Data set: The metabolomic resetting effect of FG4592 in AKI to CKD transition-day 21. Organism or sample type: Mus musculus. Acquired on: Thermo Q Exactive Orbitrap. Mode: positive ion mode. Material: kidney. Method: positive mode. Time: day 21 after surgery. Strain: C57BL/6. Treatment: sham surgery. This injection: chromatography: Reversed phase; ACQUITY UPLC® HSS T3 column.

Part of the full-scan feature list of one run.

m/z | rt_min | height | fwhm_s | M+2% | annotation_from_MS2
148.1 | 1.43 | 9.0e6 | 3 | - |
131.1 | 1.43 | 6.5e6 | 5 | - |
176.1 | 1.43 | 6.0e6 | 6 | - |
189.1 | 1.43 | 6.0e6 | 5 | - |
231.1 | 1.43 | 5.9e6 | 5 | - |
104.1 | 1.45 | 3.7e8 | 5 | 10 |
147.1 | 1.45 | 2.1e8 | 7 | 12 |
90.1 | 1.45 | 1.6e8 | 5 | - |
130.1 | 1.45 | 1.6e8 | 6 | 8 |
134.0 | 1.45 | 1.0e8 | 5 | 1 | C4H8NO4+
120.1 | 1.45 | 4.3e7 | 6 | 4 | C4H10NO3+
265.1 | 1.45 | 1.4e7 | 5 | - | C12H17N4OS+
116.0 | 1.45 | 9.6e6 | 5 | - |
259.1 | 1.45 | 9.1e6 | 5 | - |
251.0 | 1.45 | 8.7e6 | 10 | - |
215.1 | 1.45 | 7.2e6 | 7 | - |
110.0 | 1.45 | 6.5e6 | 6 | - |
258.1 | 1.47 | 4.1e7 | 5 | - | C8H21NO6P+
126.0 | 1.47 | 4.0e7 | 3 | 10 | C2H7NO3S [M+H]+
118.1 | 1.47 | 3.3e7 | 5 | - |
291.1 | 1.47 | 2.1e7 | 5 | - |
190.1 | 1.47 | 1.6e7 | 5 | 3 |
220.1 | 1.47 | 1.4e7 | 9 | 2 |
87.0 | 1.47 | 1.1e7 | 6 | - |
268.1 | 1.47 | 6.0e6 | 3 | - | C9H18NO8+
262.1 | 1.47 | 5.9e6 | 5 | - |
208.1 | 1.47 | 4.5e6 | 6 | - | C7H14NO6+
148.1 | 1.48 | 4.6e8 | 5 | 1 |
162.1 | 1.48 | 2.4e8 | 5 | 1 | C7H16NO3+
118.1 | 1.48 | 1.1e8 | 5 | 26 |
147.1 | 1.48 | 4.8e7 | 3 | 20 |
102.1 | 1.48 | 3.0e7 | 5 | - |
87.0 | 1.48 | 1.6e7 | 7 | - |
291.1 | 1.48 | 1.5e7 | 6 | - |
190.1 | 1.48 | 1.4e7 | 3 | 4 |
86.1 | 1.48 | 1.3e7 | 5 | - |
84.0 | 1.48 | 1.2e7 | 5 | 10 |
176.1 | 1.48 | 1.0e7 | 5 | - | Citrulline, C6H13N3O3 [M+H]+
187.1 | 1.48 | 1.0e7 | 3 | - |
435.1 | 1.48 | 8.8e6 | 3 | - |
159.1 | 1.48 | 7.2e6 | 3 | - |
234.1 | 1.48 | 6.6e6 | 7 | - | C9H16NO6+
252.1 | 1.48 | 6.5e6 | 9 | - | C9H18NO7+
270.1 | 1.48 | 6.2e6 | 6 | - | C8H16NO7S+
148.1 | 1.50 | 2.8e8 | 5 | 1 |
130.0 | 1.50 | 9.7e7 | 4 | 13 |
99.0 | 1.50 | 5.4e7 | 8 | - |
144.1 | 1.50 | 4.8e7 | 6 | 3 |
104.1 | 1.50 | 3.8e7 | 5 | - | gamma-Aminobutyric acid, C4H9NO2 [M+H]+
163.1 | 1.50 | 1.7e7 | 3 | - |
176.1 | 1.50 | 9.2e6 | 6 | - | Citrulline, C6H13N3O3 [M+H]+
159.1 | 1.50 | 7.6e6 | 6 | - |
288.1 | 1.50 | 6.6e6 | 6 | - |
240.1 | 1.50 | 6.1e6 | 8 | - | C7H14NO6S+
405.1 | 1.50 | 6.0e6 | 4 | - |
166.1 | 1.50 | 4.0e6 | 4 | - |
99.0 | 1.52 | 5.8e7 | 8 | 3 |
119.1 | 1.52 | 3.2e7 | 4 | 2 |
113.0 | 1.52 | 2.2e7 | 8 | 5 |
279.2 | 1.52 | 1.7e7 | 4 | - |
118.1 | 1.52 | 1.7e7 | 6 | 14 |
258.1 | 1.52 | 9.9e6 | 5 | - | C7H16NO7S+
309.1 | 1.52 | 6.4e6 | 5 | 27 | C11H21N2O8+
145.0 | 1.52 | 4.7e6 | 29 | - |
140.0 | 1.52 | 4.6e6 | 8 | - |
127.0 | 1.52 | 4.1e6 | 15 | - |
162.1 | 1.55 | 1.8e7 | 4 | 9 |
266.1 | 1.55 | 6.7e6 | 6 | - | C10H20NO7+
204.1 | 1.55 | 5.5e6 | 11 | - |
282.1 | 1.55 | 4.6e6 | 5 | - | C10H20NO8+
279.1 | 1.55 | 4.2e6 | 5 | - |
118.1 | 1.57 | 1.4e8 | 4 | 2 |
113.0 | 1.57 | 2.6e7 | 7 | 5 |
148.1 | 1.57 | 1.6e7 | 6 | - |
203.1 | 1.57 | 1.4e7 | 8 | - |
310.1 | 1.57 | 1.2e7 | 5 | - |
142.0 | 1.57 | 4.3e6 | 5 | - |
279.2 | 1.59 | 1.8e7 | 6 | 9 |
99.0 | 1.59 | 1.7e7 | 4 | 10 |
138.1 | 1.59 | 1.4e7 | 5 | 4 |
133.1 | 1.59 | 1.3e7 | 5 | - |
249.1 | 1.59 | 5.5e6 | 5 | - |
205.1 | 1.59 | 4.4e6 | 5 | - |
280.1 | 1.61 | 1.4e7 | 5 | - |
146.1 | 1.61 | 9.2e6 | 4 | - | C7H16NO2+
229.1 | 1.61 | 4.1e6 | 8 | - | C9H17N4O3+
134.1 | 1.64 | 1.0e8 | 7 | 1 | C6H16NO2+
132.1 | 1.64 | 5.4e7 | 5 | 3 |
117.1 | 1.64 | 3.9e7 | 4 | - |
236.1 | 1.64 | 1.5e7 | 7 | 2 | C9H18NO6+
146.1 | 1.64 | 5.9e6 | 7 | - |
265.2 | 1.64 | 4.6e6 | 4 | - |
116.1 | 1.66 | 2.8e8 | 4 | 1 | C5H10NO2+
100.1 | 1.66 | 2.5e7 | 8 | - |
117.1 | 1.66 | 1.5e7 | 4 | - |
162.1 | 1.66 | 1.3e7 | 5 | - |
130.0 | 1.66 | 8.2e6 | 4 | - |
190.1 | 1.66 | 6.6e6 | 4 | 16 |
144.1 | 1.66 | 6.4e6 | 7 | - |
174.1 | 1.66 | 4.5e6 | 5 | - | C8H16NO3+
120.1 | 1.68 | 1.4e7 | 9 | - |
280.1 | 1.68 | 7.2e6 | 5 | - |
148.1 | 1.68 | 4.9e6 | 7 | - |
144.1 | 1.70 | 4.9e7 | 7 | 6 |
134.0 | 1.70 | 2.4e7 | 4 | 5 |
279.2 | 1.70 | 2.0e7 | 8 | - |
149.0 | 1.70 | 2.0e7 | 13 | 3 |
130.0 | 1.70 | 8.5e6 | 4 | - |
324.1 | 1.70 | 5.8e6 | 8 | - |
176.1 | 1.70 | 4.6e6 | 7 | - |
100.1 | 1.72 | 3.0e7 | 6 | - |
134.0 | 1.72 | 1.8e7 | 6 | 6 |
186.1 | 1.72 | 6.6e6 | 6 | - | C8H16N3S+
431.0 | 1.72 | 6.0e6 | 6 | - |
263.2 | 1.72 | 5.3e6 | 6 | - |
230.1 | 1.75 | 7.4e7 | 6 | 4 |
175.1 | 1.75 | 7.3e6 | 4 | 8 |
186.1 | 1.75 | 6.9e6 | 4 | - |
134.0 | 1.75 | 4.8e6 | 4 | - |
371.1 | 1.75 | 4.3e6 | 6 | - | C11H19N2O8S2+
130.0 | 1.80 | 8.2e6 | 7 | - |
278.1 | 1.80 | 4.8e6 | 4 | - |
100.1 | 1.82 | 3.4e7 | 21 | - |
229.1 | 1.82 | 2.0e7 | 4 | - |
269.0 | 1.82 | 9.3e6 | 6 | 9 |
174.1 | 1.82 | 8.4e6 | 6 | 7 | C7H12NO4+
203.1 | 1.84 | 3.6e7 | 4 | - | C9H19N2O3+
279.2 | 1.84 | 2.3e7 | 20 | - |
149.0 | 1.84 | 2.0e7 | 11 | 3 |
120.1 | 1.87 | 1.5e7 | 6 | - |
130.0 | 1.87 | 7.6e6 | 7 | - |
116.1 | 1.91 | 4.3e6 | 18 | - | C5H10NO2+
203.1 | 1.94 | 1.4e8 | 6 | 2 |
149.0 | 1.94 | 2.1e7 | 7 | - |
233.1 | 1.99 | 8.4e6 | 6 | 2 | C9H17N2O5+
149.0 | 2.01 | 2.1e7 | 11 | - |
145.0 | 2.01 | 4.2e6 | 12 | - |
162.1 | 2.04 | 4.2e7 | 4 | - | Glutamic acid gamma methyl ester, C6H11NO4 [M+H]+
136.1 | 2.04 | 6.9e6 | 5 | - |
189.1 | 2.04 | 6.5e6 | 7 | - |
150.1 | 2.06 | 2.7e8 | 5 | 5 | Methionine, C5H11NO2S [M+H]+
205.1 | 2.06 | 2.7e8 | 8 | 4 | C8H17N2O2S+
204.1 | 2.06 | 4.9e7 | 5 | 13 | C9H18NO4+
371.1 | 2.06 | 3.7e7 | 4 | - |
280.1 | 2.06 | 2.3e7 | 5 | 13 |
130.0 | 2.06 | 2.0e7 | 9 | - |
286.1 | 2.06 | 1.1e7 | 5 | - |
232.1 | 2.06 | 8.2e6 | 5 | - |
130.1 | 2.06 | 6.7e6 | 5 | - |
177.5 | 2.06 | 6.5e6 | 4 | - |
146.1 | 2.06 | 5.4e6 | 5 | 21 |
247.1 | 2.06 | 4.7e6 | 7 | 16 |
304.1 | 2.06 | 4.5e6 | 7 | - |
134.0 | 2.06 | 4.3e6 | 4 | - |
158.1 | 2.06 | 4.0e6 | 4 | - |
150.1 | 2.08 | 3.1e8 | 11 | 4 | Methionine, C5H11NO2S [M+H]+
133.0 | 2.08 | 9.7e7 | 5 | 4 | C5H9O2S+
138.0 | 2.08 | 5.8e7 | 4 | 1 |
153.0 | 2.08 | 5.6e7 | 5 | 1 |
202.2 | 2.08 | 4.8e7 | 8 | 1 |
204.1 | 2.08 | 4.5e7 | 4 | 15 | C9H18NO4+
182.1 | 2.08 | 3.6e7 | 4 | 5 |
113.0 | 2.08 | 3.2e7 | 4 | 3 |
273.1 | 2.08 | 2.7e7 | 7 | - |
151.1 | 2.08 | 1.8e7 | 5 | - |
104.1 | 2.08 | 1.7e7 | 5 | - | C4H10NS+
146.0 | 2.08 | 1.6e7 | 5 | 14 |
186.1 | 2.08 | 1.0e7 | 5 | 4 |
136.1 | 2.08 | 9.7e6 | 6 | - | C8H10NO+
247.1 | 2.08 | 7.8e6 | 8 | 9 |
123.1 | 2.08 | 4.6e6 | 4 | - |
123.1 | 2.08 | 4.2e6 | 5 | - |
124.1 | 2.08 | 4.1e6 | 8 | - |
137.0 | 2.10 | 4.6e8 | 4 | 1 |
150.1 | 2.10 | 1.1e8 | 4 | 12 | Methionine, C5H11NO2S [M+H]+
136.1 | 2.10 | 7.4e7 | 6 | 21 | C8H10NO+
165.1 | 2.10 | 6.8e7 | 4 | - |
130.0 | 2.10 | 3.5e7 | 5 | - |
318.1 | 2.10 | 3.3e7 | 5 | - |
183.1 | 2.10 | 2.8e7 | 6 | - |
100.1 | 2.10 | 2.5e7 | 5 | - |
113.0 | 2.10 | 2.1e7 | 5 | 5 |
124.1 | 2.10 | 1.8e7 | 5 | - |
165.1 | 2.12 | 8.0e7 | 4 | - |
100.1 | 2.12 | 3.1e7 | 5 | - |
123.0 | 2.12 | 2.5e7 | 5 | 6 |
147.0 | 2.12 | 1.6e7 | 5 | - | C9H7O2+
119.0 | 2.12 | 1.1e7 | 5 | - |
113.0 | 2.12 | 9.4e6 | 18 | - |
166.1 | 2.12 | 7.4e6 | 4 | - |
133.0 | 2.12 | 6.7e6 | 5 | - | C5H9O2S+
248.1 | 2.12 | 6.4e6 | 6 | - | CAR 4:0;O, C11H21NO5 [M+H]+
182.1 | 2.14 | 2.2e8 | 4 | 1 |
113.0 | 2.14 | 6.1e6 | 5 | - |
137.1 | 2.14 | 4.9e6 | 4 | 16 |
136.1 | 2.16 | 2.5e7 | 4 | 3 | C8H10NO+
149.0 | 2.16 | 2.2e7 | 5 | - |
100.1 | 2.19 | 3.4e7 | 4 | - |
149.0 | 2.21 | 2.2e7 | 7 | - |
268.1 | 2.21 | 2.0e7 | 11 | - |
